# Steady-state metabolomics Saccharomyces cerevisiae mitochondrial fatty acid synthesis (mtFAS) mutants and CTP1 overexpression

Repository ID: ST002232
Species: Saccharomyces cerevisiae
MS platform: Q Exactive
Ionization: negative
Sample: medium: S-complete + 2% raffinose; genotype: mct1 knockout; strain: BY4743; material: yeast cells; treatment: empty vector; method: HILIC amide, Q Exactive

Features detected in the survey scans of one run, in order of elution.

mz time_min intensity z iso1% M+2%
205.088 6.78 1.7e6 - - -
203.088 6.79 5.5e6 - - -
136.892 6.80 5.1e6 - - -
130.088 6.81 6.9e6 - - -
163.061 6.81 3.8e6 - - -
194.906 6.81 1.7e6 - - -
288.060 6.82 7.1e6 - - -
217.119 6.82 4.5e6 - - -
173.093 6.82 1.3e6 - - -
74.025 6.83 9.4e6 - - -
261.109 6.83 3.3e6 - - -
390.143 6.83 3.0e6 - - -
203.073 6.83 2.9e6 - - -
484.102 6.83 1.6e6 1 26 -
367.106 6.83 1.5e6 - - -
467.086 6.83 1.5e6 - - -
116.036 6.84 1.0e7 1 6 -
142.051 6.84 6.9e6 - - -
164.065 6.84 4.4e6 - - -
304.034 6.84 1.4e6 - - -
130.092 6.84 7.2e6 - - -
109.041 6.84 4.7e6 - - -
209.049 6.84 3.5e6 1 12 -
205.089 6.84 3.1e6 - - -
106.041 6.84 2.2e6 - - -
187.109 6.84 1.4e6 - - -
103.056 6.85 4.8e6 1 8 -
132.868 6.85 3.5e6 - - -
261.041 6.85 2.1e6 - - -
244.130 6.85 1.8e6 - - -
672.176 6.85 1.4e6 - - -
116.929 6.85 9.5e6 - - -
192.067 6.85 4.2e6 1 16 -
445.092 6.85 3.1e6 - - -
204.091 6.85 2.3e6 - - -
333.150 6.85 1.9e6 - - -
221.093 6.85 1.5e6 - - -
241.007 6.85 1.0e7 - - -
115.921 6.85 8.1e6 - - -
175.061 6.85 6.3e6 - - -
180.067 6.85 6.0e6 1 12 -
589.160 6.85 5.1e6 1 36 -
100.934 6.85 4.9e6 - - -
424.081 6.85 4.4e6 1 27 41
135.895 6.85 2.2e6 - - -
550.149 6.85 1.6e6 - - -
351.132 6.85 1.6e6 - - -
119.035 6.85 1.4e6 - - -
385.070 6.85 1.3e6 - - -
259.018 6.86 1.0e7 1 10 -
109.041 6.86 5.0e6 - - -
157.062 6.86 3.9e6 - - -
126.020 6.86 3.2e6 - - -
406.117 6.86 2.5e6 1 26 -
230.103 6.86 1.7e6 - - -
428.076 6.86 1.6e6 - - -
633.231 6.86 1.5e6 - - -
142.066 6.86 7.3e6 - - -
165.069 6.86 2.5e6 - - -
204.080 6.87 3.7e6 - - -
75.009 6.87 2.8e6 - - -
591.155 6.87 1.9e6 1 49 -
187.073 6.87 1.8e6 - - -
157.077 6.87 1.7e6 - - -
274.112 6.87 1.4e6 - - -
130.066 6.87 1.3e6 - - -
72.009 6.87 4.9e6 - - -
231.077 6.87 4.4e6 - - -
186.056 6.87 3.3e6 - - -
407.172 6.87 2.1e6 - - -
217.083 6.87 1.8e6 - - -
144.030 6.87 1.7e6 - - -
242.003 6.88 7.4e6 1 6 -
667.182 6.88 3.5e6 1 60 45
628.171 6.88 5.2e6 1 38 40
463.092 6.88 2.4e6 1 30 -
383.097 6.88 2.3e6 - - -
160.096 6.88 2.0e6 - - -
146.061 6.88 1.6e6 - - -
131.085 6.88 1.5e6 - - -
131.095 6.89 3.1e6 - - -
236.946 6.89 1.3e6 - - -
353.014 6.90 5.6e6 1 11 -
411.107 6.90 3.2e6 - - -
516.165 6.90 3.1e6 - - -
594.186 6.90 2.6e6 1 43 55
556.178 6.90 2.1e6 - - -
257.950 6.90 5.7e6 1 22 -
254.956 6.90 3.4e6 - - -
239.940 6.90 2.6e6 - - -
333.122 6.90 2.1e6 - - -
258.949 6.90 2.0e6 - - -
392.092 6.90 1.8e6 - - -
119.051 6.90 1.5e6 - - -
413.102 6.90 1.3e6 - - -
130.081 6.91 5.9e6 - - -
484.176 6.91 2.5e6 - - -
557.171 6.91 2.5e6 1 49 -
317.148 6.91 2.1e6 - - -
356.159 6.91 1.9e6 - - -
